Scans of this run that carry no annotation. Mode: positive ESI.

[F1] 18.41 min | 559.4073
557.4330, 1000; 557.3633, 920; 557.0961, 732; 424.8437, 234; 301.2193, 215; 352.8562, 211; 340.2330, 195; 479.0004, 195; 333.1588, 188; 446.2679, 184; 161.1349, 176; 438.8275, 176; 299.2595, 169; 470.2759, 169; 521.2324, 169; 424.8970, 161; 534.7513, 161; 247.0550, 153; 439.2529, 153; 443.2080, 153; 455.5025, 153; 104.1321, 146; 337.1633, 146; 489.4153, 146; 222.0467, 142; 135.0447, 138; 504.8900, 138; 190.0104, 134; 371.1688, 134; 547.9215, 134; 556.3727, 134

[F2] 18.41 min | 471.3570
471.3622, 1000; 469.3815, 288; 469.3218, 161; 240.2357, 124; 469.2707, 122; 449.2625, 106; 137.0785, 99; 421.9072, 97; 468.2968, 97; 321.9631, 95; 221.9785, 93; 226.9584, 89; 302.9282, 86; 121.0980, 84; 178.1806, 84; 150.8642, 82; 238.1456, 82; 392.1842, 82; 184.8847, 80; 266.1630, 80; 469.2405, 80; 189.0787, 69; 428.4368, 69; 437.1904, 69; 438.1231, 68; 81.0416, 66; 228.9478, 66; 363.2242, 66; 429.2282, 66; 254.2807, 64; 381.0231, 64

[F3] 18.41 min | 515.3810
515.3880, 1000; 281.0539, 150; 513.4102, 144; 513.3284, 105; 477.3068, 98; 299.0547, 89; 232.9586, 74; 451.3448, 73; 456.3227, 68; 149.0475, 67; 317.2839, 65; 333.2496, 65; 229.0773, 64; 478.3254, 64; 461.2852, 63; 235.8444, 62; 119.0869, 58; 263.1452, 58; 265.0244, 58; 256.2077, 57; 393.6795, 55; 173.0767, 54; 215.1548, 54; 309.9769, 54; 446.2722, 54; 252.1049, 53; 435.3820, 53; 467.9006, 53; 245.0382, 52; 167.0576, 50; 248.9482, 50; 365.1386, 50; 500.0937, 50; 359.0070, 49; 218.1019, 48; 512.3008, 48

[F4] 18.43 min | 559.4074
559.4119, 1000; 557.3541, 277; 557.0977, 261; 557.4389, 144; 557.6731, 71; 129.9925, 65; 497.7810, 65; 536.6900, 62; 197.1322, 60; 502.4056, 60; 556.7240, 59; 490.1004, 57; 274.2271, 56; 299.2702, 56; 557.2372, 56; 371.2257, 55; 313.2686, 54; 555.8655, 54; 217.0990, 53; 232.9795, 53; 257.1353, 53; 282.3351, 53; 536.9298, 53; 554.7064, 53; 556.3906, 53; 441.7754, 52; 557.1984, 52; 355.1963, 51; 382.8741, 51; 517.7837, 51; 556.4535, 51; 512.1288, 49; 380.8788, 48; 497.3770, 48; 333.1800, 47; 387.2876, 47

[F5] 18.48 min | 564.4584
561.4091, 1000; 562.4122, 552; 560.4280, 314; 299.2527, 230; 217.1008, 218; 363.3635, 218; 521.1371, 213; 502.3709, 201; 243.9521, 197; 416.8653, 188; 133.1020, 184; 176.1514, 184; 509.3634, 184; 310.3058, 180; 461.3111, 180; 544.3959, 176; 126.1367, 172; 313.2869, 172; 481.3165, 172; 332.2984, 167; 341.1993, 167; 401.1990, 167; 493.4352, 167; 524.9426, 163; 173.1292, 159; 210.1655, 155; 300.3185, 155; 417.3694, 155; 560.6016, 155; 251.1673, 151; 294.9446, 151; 364.3709, 151; 465.7592, 151; 282.2821, 146; 396.2509, 146; 546.5063, 146

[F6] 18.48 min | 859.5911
441.2974, 1000; 442.2929, 138; 563.4674, 135; 443.3137, 132; 295.8546, 97; 857.2057, 87; 399.4308, 82; 541.4602, 82; 217.1037, 79; 242.9397, 79; 337.1708, 79; 197.0711, 77; 761.9227, 76; 818.1102, 76; 855.8239, 76; 523.4023, 74; 373.9157, 72; 573.4932, 72; 771.6842, 72; 224.8793, 71; 790.5228, 71; 855.7374, 71; 175.1384, 69; 263.0840, 69; 351.1684, 68; 353.1817, 66; 385.3167, 66; 289.2062, 64; 305.1599, 64; 856.6995, 64; 277.1358, 63; 444.9656, 63; 687.5060, 63; 270.9907, 61; 320.1195, 61; 455.2988, 61

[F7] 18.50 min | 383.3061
116.1513, 1000; 137.0576, 875; 316.1504, 875; 376.1860, 857; 124.9903, 839; 163.0202, 839; 269.8679, 821; 338.3596, 821; 347.9902, 803; 221.1519, 785; 317.0039, 732; 248.0478, 714; 290.9180, 714; 381.1475, 714; 127.8728, 696; 339.3525, 696; 381.3457, 696; 380.2465, 679; 381.1747, 679; 167.0654, 643; 286.8315, 625

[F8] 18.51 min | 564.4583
561.4202, 1000; 564.4658, 780; 560.4102, 462; 562.4126, 439; 363.3723, 264; 418.1341, 220; 562.8470, 209; 209.1309, 205; 373.9118, 205; 561.8463, 201; 225.1987, 194; 510.8738, 187; 427.3088, 180; 223.0592, 176; 538.6617, 172; 251.1609, 168; 458.7453, 168; 443.3632, 165; 299.9633, 161; 405.3518, 157; 561.1070, 154; 322.2561, 150; 523.4202, 150; 560.5685, 147; 562.7856, 147; 321.2386, 143; 463.3481, 143; 500.3030, 143; 560.8796, 143; 193.0764, 139; 499.3730, 139; 519.3755, 139; 561.2285, 139; 481.3470, 135; 562.7242, 135; 218.1078, 132

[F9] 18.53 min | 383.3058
381.2991, 1000; 309.0136, 808; 346.7507, 781; 100.0735, 754; 359.2668, 754; 343.0396, 739; 252.0983, 685; 380.2556, 685; 259.3039, 671; 354.2929, 671; 245.2030, 658; 380.3547, 644; 227.0751, 575; 375.9500, 575; 290.9889, 562; 324.3278, 562; 173.0739, 534; 311.2358, 534; 381.0703, 534; 223.2611, 521; 261.1629, 521; 129.9880, 493; 214.1660, 493; 324.0160, 493; 368.2521, 479; 381.2023, 479; 381.3320, 466; 338.3468, 452

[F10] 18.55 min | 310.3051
268.3019, 1000; 269.3055, 396; 246.7704, 208; 174.9172, 201; 218.0666, 194; 177.0718, 187; 276.9800, 184; 305.0312, 162; 184.2006, 159; 226.2158, 159; 226.1435, 155; 265.8968, 155; 121.1023, 152; 184.1736, 152; 226.9482, 148; 254.2585, 145; 308.1717, 145; 308.2307, 145; 119.0869, 141; 65.0769, 138; 157.1377, 138; 256.1695, 134; 170.1694, 131; 201.1519, 127; 261.8875, 127; 227.2193, 106; 308.1469, 102

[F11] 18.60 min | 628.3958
628.4030, 1000; 563.4646, 293; 626.4164, 161; 564.4627, 151; 626.3455, 125; 244.1599, 96; 194.9751, 93; 214.1513, 91; 625.3864, 91; 349.1787, 89; 331.2391, 88; 455.3063, 88; 545.4122, 82; 583.4299, 82; 384.3164, 81; 612.5337, 81; 393.3156, 79; 462.8675, 79; 461.3015, 77; 562.4031, 77; 212.1462, 75; 233.1740, 74; 339.2837, 74; 561.4323, 74; 312.3040, 72; 330.7285, 70; 340.3477, 70; 387.2406, 70; 565.4744, 70; 625.6365, 70; 110.0553, 68; 173.0764, 68; 337.1481, 68; 355.1924, 68; 626.6356, 68; 298.1762, 67

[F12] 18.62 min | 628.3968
628.4061, 1000; 625.9260, 291; 563.4554, 273; 625.6258, 271; 624.6152, 221; 564.4550, 161; 140.9597, 119; 173.0731, 116; 215.1471, 116; 626.4347, 116; 311.2963, 107; 182.1851, 105; 224.1689, 105; 626.5036, 103; 625.4286, 101; 561.4509, 98; 483.3566, 96; 299.2528, 94; 490.8860, 94; 527.9050, 94; 435.9044, 92; 559.8840, 92; 382.4144, 89; 547.0261, 89; 625.5176, 87; 231.1480, 85; 269.0929, 85; 307.1512, 85; 563.5257, 85; 625.3989, 85; 315.1559, 83; 408.2934, 83; 175.1297, 81; 354.2101, 81; 614.9643, 81; 626.6381, 81

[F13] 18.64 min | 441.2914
439.3557, 1000; 438.2508, 899; 288.9896, 830; 438.1690, 813; 439.1988, 813; 436.2338, 797; 124.1129, 780; 235.1237, 763; 209.9866, 746; 217.1007, 746; 375.6728, 746; 282.2754, 729; 439.3087, 729; 99.0786, 695; 249.0676, 678; 230.7705, 644; 173.0768, 627; 231.1577, 627; 289.1351, 627; 424.3721, 593; 438.2930, 593

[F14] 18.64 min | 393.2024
159.1150, 1000; 207.1037, 873; 391.2020, 826; 391.2743, 826; 325.2824, 810; 317.2556, 778; 199.1448, 762; 267.2617, 762; 251.2051, 746; 99.0113, 698; 236.7777, 698; 276.7714, 683; 292.1789, 683; 323.1285, 667; 254.1887, 635; 299.2639, 635; 300.2805, 635; 385.3206, 635; 183.1136, 603; 293.1357, 588; 332.2367, 572; 210.9915, 556

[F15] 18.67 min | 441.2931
422.3651, 1000; 371.1581, 865; 439.2289, 812; 439.3903, 625; 372.9702, 615; 153.1664, 604; 199.0604, 521; 436.3803, 521; 274.9076, 500; 439.1913, 489; 197.9779, 458; 439.2905, 458; 439.4333, 458; 383.3198, 437; 255.0532, 427; 367.2801, 427; 438.2450, 427; 99.0610, 417; 409.9258, 417; 423.3627, 417; 163.1044, 396; 427.0835, 385; 257.9828, 365; 342.7312, 365; 348.7711, 365; 421.3520, 354

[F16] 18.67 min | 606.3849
173.0778, 1000; 603.4086, 940; 603.4885, 887; 604.4215, 874; 172.1410, 397; 463.2463, 377; 175.0413, 371; 545.4191, 371; 604.4742, 357; 590.4919, 344; 152.8858, 338; 309.2002, 324; 602.4549, 324; 535.3419, 311; 565.2590, 311; 593.9358, 305; 315.1539, 291; 585.9205, 291; 455.3294, 285; 421.2585, 278; 547.8762, 271; 400.2236, 265; 548.4774, 265; 603.5390, 265; 321.1786, 258; 515.4197, 258; 546.7819, 258; 123.1151, 252; 538.9816, 252; 570.3670, 252; 596.4025, 252; 338.3127, 245; 545.4609, 245; 603.9227, 245; 433.2758, 238; 477.2824, 238

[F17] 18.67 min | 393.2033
391.2297, 1000; 207.1012, 725; 361.2060, 725; 185.1361, 700; 379.3125, 650; 158.9622, 562; 390.7792, 538; 178.0562, 487; 245.1945, 475; 319.1913, 463; 278.0483, 438; 377.2879, 438; 391.1886, 425; 390.2489, 363

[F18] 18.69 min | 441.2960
439.3785, 1000; 438.7821, 633; 124.0775, 577; 315.1641, 567; 418.8185, 567; 359.3619, 555; 422.9467, 533; 273.1807, 522; 421.3828, 522; 384.4735, 500; 385.3014, 500; 161.1073, 489; 283.1290, 489; 331.1169, 489; 224.1339, 478; 439.4411, 478; 438.4277, 467; 107.9608, 444; 189.1528, 444; 421.3496, 444; 439.2950, 444; 140.9366, 433; 241.9698, 433; 191.0656, 422; 327.2564, 411; 334.9270, 411; 256.8360, 389; 343.1841, 389; 383.4439, 389; 439.2053, 367; 439.3423, 356; 438.3935, 300

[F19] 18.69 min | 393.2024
174.0051, 1000; 337.1473, 904; 390.2909, 884; 362.1253, 827; 295.2218, 750; 391.3071, 750; 357.2821, 731; 314.1613, 711; 391.3455, 711; 332.2805, 692; 391.2277, 615

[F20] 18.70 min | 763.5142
763.5212, 1000; 455.3095, 140; 413.0624, 129; 532.3657, 124; 761.3194, 124; 440.2885, 117; 110.0994, 115; 563.5115, 113; 149.0170, 111; 155.0689, 111; 705.4761, 111; 723.0190, 106; 329.2759, 104; 224.0802, 102; 349.2039, 102; 405.4242, 102; 469.3229, 102; 585.4799, 102; 699.5148, 102; 158.9671, 100; 217.1022, 98; 407.3502, 98; 368.3178, 95; 563.4686, 95; 759.5575, 95; 577.0931, 93; 761.5692, 93; 217.0598, 91; 492.2821, 91; 760.9020, 91; 198.9983, 89; 578.5093, 89; 682.9631, 89; 761.5139, 89; 121.0981, 86; 513.2297, 86

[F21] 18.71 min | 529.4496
529.4540, 1000; 527.3405, 140; 293.2142, 88; 243.9397, 87; 383.2645, 87; 197.0544, 81; 469.3400, 79; 276.2386, 78; 217.1043, 74; 227.1145, 74; 146.1179, 73; 300.2024, 73; 373.1926, 73; 469.1761, 73; 123.0420, 71; 526.3187, 71; 349.1609, 70; 208.8921, 67; 323.2861, 67; 472.6964, 67; 480.3738, 65; 527.2299, 65; 436.6831, 64; 526.4350, 64; 225.2227, 62; 376.3097, 62; 525.8004, 62; 167.0371, 61; 215.1871, 61; 469.3874, 61; 414.8846, 58; 483.2880, 58; 173.0820, 56; 233.1928, 56; 305.1461, 56; 508.3219, 56

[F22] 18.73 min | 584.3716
581.8936, 1000; 217.1007, 794; 582.4008, 598; 335.8854, 588; 285.9725, 567; 311.2854, 567; 451.1884, 464; 173.0741, 453; 539.4611, 443; 464.4712, 412; 541.3859, 412; 541.4328, 402; 573.4074, 402; 577.3413, 402; 296.3340, 392; 431.2346, 392; 459.3679, 392; 569.3347, 382; 284.2719, 371; 370.2720, 361; 433.2996, 361; 487.3700, 361; 491.4165, 361; 582.2675, 361; 581.3698, 268

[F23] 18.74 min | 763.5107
763.5161, 1000; 761.5514, 200; 478.3254, 169; 481.3687, 134; 632.0673, 118; 68.0188, 110; 439.5158, 110; 737.8814, 106; 385.6801, 100; 422.2671, 96; 453.2963, 96; 305.0833, 92; 620.4072, 92; 692.9861, 90; 760.4787, 88; 316.2318, 86; 146.1202, 83; 225.1091, 83; 458.3011, 83; 507.2721, 83; 696.4327, 83; 337.2438, 81; 759.5967, 81; 211.1505, 79; 549.5068, 79; 670.4431, 79; 761.6785, 79; 437.2404, 77; 451.3152, 77; 455.3054, 77; 459.3081, 77; 584.3881, 75; 429.4056, 73; 482.3607, 73; 693.4734, 73; 90.9740, 71

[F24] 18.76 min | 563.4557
563.4622, 1000; 561.3910, 520; 560.3816, 206; 561.8387, 79; 560.4224, 77; 474.4899, 75; 516.3006, 74; 254.1414, 71; 337.0248, 71; 556.0213, 71; 348.8079, 70; 188.1004, 68; 226.9586, 68; 233.1807, 68; 316.3100, 64; 440.4305, 64; 117.0907, 63; 290.1855, 63; 561.5222, 62; 364.1432, 60; 484.2995, 59; 559.4386, 59; 253.1365, 58; 458.3195, 58; 505.3737, 58; 97.0995, 56; 249.1590, 56; 505.9107, 56; 518.2064, 56; 559.8718, 56; 189.1638, 55; 243.1416, 55; 560.4768, 54; 462.4364, 53; 485.0927, 53; 175.1359, 51

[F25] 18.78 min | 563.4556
563.4619, 1000; 561.3920, 397; 560.3808, 88; 173.0780, 76; 505.1234, 74; 480.2392, 72; 261.2441, 69; 322.2388, 69; 217.1104, 68; 435.2000, 68; 465.3990, 68; 301.2717, 67; 237.0998, 65; 129.9362, 61; 195.1732, 61; 551.3557, 60; 561.1539, 60; 500.4685, 58; 215.9062, 57; 345.3448, 57; 544.3857, 56; 558.0463, 56; 560.4940, 56; 561.2435, 56; 235.1851, 54; 407.9613, 54; 560.1472, 54; 135.0034, 53; 310.3034, 53

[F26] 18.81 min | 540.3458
540.3518, 1000; 537.4120, 151; 441.2962, 140; 299.2556, 118; 408.1416, 118; 289.1621, 112; 391.8926, 104; 537.8635, 104; 189.1143, 102; 322.7458, 96; 537.3366, 96; 538.2413, 96; 372.1626, 92; 521.9233, 90; 263.7138, 88; 346.2214, 88; 282.2653, 86; 289.1012, 86; 207.2068, 83; 377.2556, 83; 442.3327, 81; 445.3687, 81; 521.4733, 81; 537.5515, 81; 355.2419, 79; 537.6200, 77; 530.5070, 75; 181.9572, 73; 282.9479, 73; 350.1992, 73; 524.4749, 73; 538.4046, 71

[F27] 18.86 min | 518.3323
515.3876, 1000; 516.3735, 984; 516.3607, 823; 515.3521, 750; 221.1371, 492; 226.9614, 435; 510.9008, 427; 339.1802, 387; 515.4506, 387; 382.2869, 371; 301.0605, 363; 344.9744, 363; 458.2424, 363; 171.2174, 355; 459.3380, 355; 149.0970, 347; 481.2596, 347; 515.0505, 347; 177.1222, 339; 175.9533, 331; 335.1818, 331; 373.3616, 331; 507.3484, 331; 138.0661, 323; 417.3172, 323; 441.3077, 315; 303.1500, 306; 472.4149, 298; 506.8508, 298; 450.6854, 282; 516.4504, 202

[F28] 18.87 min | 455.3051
455.3095, 1000; 453.2976, 161; 371.1306, 64; 453.2658, 57; 438.4066, 55; 338.7808, 54; 329.1637, 50; 417.3734, 50; 101.0057, 49; 315.1665, 49; 382.3298, 49; 424.2943, 46; 452.3095, 46; 452.4874, 46; 289.2265, 45; 377.3065, 45; 311.2504, 44; 340.3029, 44; 408.4152, 44; 453.2126, 44; 244.2662, 42; 224.9778, 41; 226.2484, 41; 276.7052, 41; 322.1847, 41; 431.6937, 41; 390.3851, 40; 335.2292, 39; 383.3306, 38; 257.7681, 37; 363.1978, 37; 441.3162, 37; 173.0794, 36; 175.0805, 36; 438.2775, 36; 435.3737, 29

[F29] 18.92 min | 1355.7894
494.0114, 1000; 386.1817, 923; 1340.8888, 885; 231.1916, 866; 265.2424, 866; 322.7610, 866; 527.3591, 866; 638.2794, 846; 1169.1382, 846; 151.1460, 827; 1223.6255, 827; 1339.3295, 827; 289.1576, 789; 639.2653, 731; 1180.4492, 731; 1186.8861, 731; 1277.8235, 731; 437.2750, 712; 688.4528, 712; 1076.9232, 712; 1114.4628, 712; 543.3436, 692; 1234.7417, 692; 1257.6404, 692; 1280.4788, 692; 784.5225, 673; 1257.2240, 673; 1101.5701, 635; 1007.6888, 500; 1343.5111, 462

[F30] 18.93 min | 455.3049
455.3116, 1000; 171.0903, 77; 196.0225, 67; 227.0941, 64; 349.1804, 60; 375.2149, 59; 189.0191, 58; 439.4253, 58; 244.2606, 56; 385.1732, 56; 315.3874, 55; 165.1624, 54; 239.1518, 54; 315.1697, 54; 334.2833, 54; 453.3188, 53; 270.1042, 50; 355.4005, 50; 228.1011, 49; 315.1258, 49; 383.0628, 49; 452.3235, 49; 452.4081, 49; 381.8134, 48; 139.1326, 46; 250.2949, 46; 302.0084, 46; 400.3394, 45; 438.4036, 45; 423.0090, 44; 196.2264, 39

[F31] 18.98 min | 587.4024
587.4078, 1000; 585.4529, 161; 388.8607, 128; 231.1880, 124; 432.4301, 117; 584.3883, 115; 177.1407, 113; 180.0854, 113; 157.0804, 108; 411.3407, 106; 571.3313, 95; 585.8857, 95; 299.2502, 93; 304.1941, 93; 434.5146, 93; 403.3147, 91; 513.4279, 91; 158.0823, 88; 349.1869, 88; 566.9770, 88; 585.5615, 84; 309.2101, 82; 479.3971, 82; 584.9370, 82; 447.3915, 79; 585.3593, 75; 529.4554, 71; 173.0796, 68

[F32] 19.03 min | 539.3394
466.9758, 1000; 217.0950, 982; 376.7926, 855; 258.1327, 836; 441.2979, 836; 493.4531, 818; 537.3981, 800; 417.2191, 782; 469.2496, 782; 512.2742, 746; 536.5679, 746; 345.2631, 727; 374.1892, 727; 524.7468, 727; 299.2603, 691; 537.2524, 673; 537.5659, 673; 145.1020, 654; 286.2589, 654; 519.4304, 654; 536.4507, 654; 537.7293, 654; 328.9798, 636; 472.8134, 636; 523.4621, 618; 537.3306, 527

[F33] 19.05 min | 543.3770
543.3828, 1000; 541.3646, 323; 540.3524, 264; 217.1057, 125; 289.2137, 98; 461.4960, 94; 135.0035, 92; 441.3180, 91; 440.3602, 87; 377.2957, 83; 422.4891, 80; 500.3576, 80; 524.4104, 78; 541.1390, 78; 299.2523, 76; 442.2962, 76; 177.1120, 74; 378.8941, 74; 485.2776, 74; 311.2968, 72; 441.2914, 72; 462.9766, 72; 125.1286, 71; 261.1125, 71; 540.4123, 69; 417.2768, 67; 487.3932, 67; 184.9420, 63; 319.3123, 63; 345.0012, 63; 522.5842, 63; 541.2762, 63; 540.8546, 62; 523.4650, 53; 541.4322, 51; 450.9192, 43

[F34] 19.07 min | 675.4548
675.4631, 1000; 672.4717, 128; 672.3014, 117; 320.2342, 111; 672.5889, 111; 523.7224, 98; 606.1052, 98; 604.0977, 96; 673.6042, 96; 323.3369, 94; 177.1624, 92; 397.2984, 92; 658.5977, 92; 671.6462, 92; 440.3895, 90; 305.1537, 88; 185.0124, 86; 274.1228, 86; 349.2286, 86; 502.9968, 86; 658.5313, 86; 355.2090, 81; 640.1259, 81; 286.0473, 79; 647.0233, 79; 672.4356, 79; 279.1248, 77; 498.9384, 77; 621.3809, 77; 673.5104, 77; 587.4587, 75; 671.4244, 75; 671.9712, 75; 672.5294, 75; 673.6564, 75; 341.1560, 73

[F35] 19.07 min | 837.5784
835.7891, 1000; 233.1781, 914; 833.5727, 886; 835.4529, 828; 389.2778, 800; 798.5328, 800; 833.7393, 800; 291.2346, 785; 293.0648, 714; 441.2838, 685; 419.3103, 657; 498.3828, 643; 695.4579, 629; 436.4345, 614; 467.8115, 614; 611.9700, 614; 835.7153, 614; 231.0584, 585; 751.7621, 571; 251.2215, 557; 817.6909, 557; 835.6050, 557; 212.1646, 543; 489.9364, 543; 636.1639, 543; 226.9440, 529; 294.9488, 529; 455.2659, 529; 455.3017, 529; 405.1725, 514; 807.0427, 514; 462.4243, 500; 774.7355, 500; 173.0801, 486

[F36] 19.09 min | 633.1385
633.1479, 1000; 631.4415, 398; 563.4645, 107; 173.0825, 52; 631.1205, 47; 285.9968, 42; 247.8259, 40; 349.1989, 40; 321.9997, 38; 299.0409, 37; 146.1254, 37; 450.7922, 37; 349.2323, 35; 625.0429, 35; 524.5699, 34; 629.4713, 34; 374.1028, 33; 614.5080, 33; 200.0755, 33; 372.0896, 33; 561.4374, 33; 567.3196, 33; 570.1724, 33; 573.4564, 33; 223.0628, 32; 373.0974, 32; 629.6144, 32; 227.0520, 31; 290.9731, 31; 631.5573, 31; 340.0981, 30; 484.8874, 30; 585.4453, 30; 305.1432, 30; 495.8134, 30; 207.0234, 29

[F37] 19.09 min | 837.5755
455.3126, 1000; 835.5960, 970; 835.5735, 956; 184.8879, 868; 835.5552, 794; 222.7686, 721; 498.8850, 662; 408.9915, 647; 835.7709, 647; 378.3364, 632; 808.0778, 632; 456.3325, 618; 633.1403, 603; 422.2442, 588; 551.3154, 588; 671.0325, 588; 360.0458, 574; 658.8384, 574; 833.7853, 574; 239.1548, 559; 287.1896, 559; 407.2183, 559; 676.7626, 559; 785.2360, 559; 834.3486, 559; 582.4954, 544; 158.9648, 529; 262.2039, 529; 538.5106, 529; 699.5740, 529; 739.6415, 529; 383.1367, 515; 423.1644, 515; 427.2605, 515; 513.4471, 515; 833.5527, 515

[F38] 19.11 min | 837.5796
837.5862, 1000; 173.0776, 163; 227.1718, 107; 834.7739, 106; 166.0177, 97; 694.5078, 91; 226.9529, 89; 234.1850, 81; 421.2460, 81; 402.7679, 79; 233.1718, 76; 363.1150, 74; 153.0482, 73; 178.1465, 73; 347.2079, 73; 757.7820, 73; 833.6425, 73; 453.8864, 71; 581.6067, 71; 215.1844, 69; 833.2090, 69; 319.1521, 66; 363.3122, 66; 422.2802, 66; 375.1952, 64; 419.3131, 63; 564.4830, 63; 585.4194, 63; 610.3852, 63; 836.0623, 63; 525.3539, 61; 619.5262, 61; 769.6631, 61; 834.5945, 61; 175.0834, 59; 217.1011, 59

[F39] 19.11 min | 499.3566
499.3624, 1000; 456.3199, 199; 412.8404, 102; 455.3071, 100; 481.3260, 90; 353.2832, 87; 253.1051, 85; 123.0444, 84; 210.1832, 82; 179.9655, 73; 221.1138, 70; 449.3984, 70; 173.0823, 68; 181.1584, 67; 217.1116, 67; 356.2787, 67; 478.2654, 67; 198.9673, 64; 441.2500, 64; 443.3346, 64; 461.3661, 64; 497.3311, 64; 294.8084, 62; 321.1928, 62; 365.3029, 62; 441.3134, 62; 485.3639, 62; 309.1826, 61; 460.4401, 61; 137.1344, 59; 163.1425, 58; 319.8494, 58; 139.1396, 56; 158.9622, 56; 321.0038, 56; 447.3038, 56

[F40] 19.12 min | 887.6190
455.3129, 1000; 456.3156, 263; 469.2802, 125; 883.8197, 118; 457.3191, 106; 884.6418, 106; 177.0139, 94; 225.1962, 92; 355.0565, 92; 445.3569, 92; 760.5680, 92; 195.1427, 90; 442.3043, 90; 471.2874, 88; 481.3884, 88; 305.3274, 86; 430.1037, 86; 469.3311, 86; 613.3737, 86; 155.0616, 84; 333.1957, 84; 443.3221, 84; 818.9637, 84; 883.6116, 84; 315.1644, 82; 441.3211, 82; 454.7518, 82; 474.3906, 82; 178.1544, 80; 329.1787, 80; 356.2674, 80; 379.1729, 78; 471.4343, 78; 543.3524, 78; 564.4877, 78; 217.1040, 76

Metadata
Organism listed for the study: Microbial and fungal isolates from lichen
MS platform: maXis
Sample: material: agar culture extract
Dataset: Lichen isolates
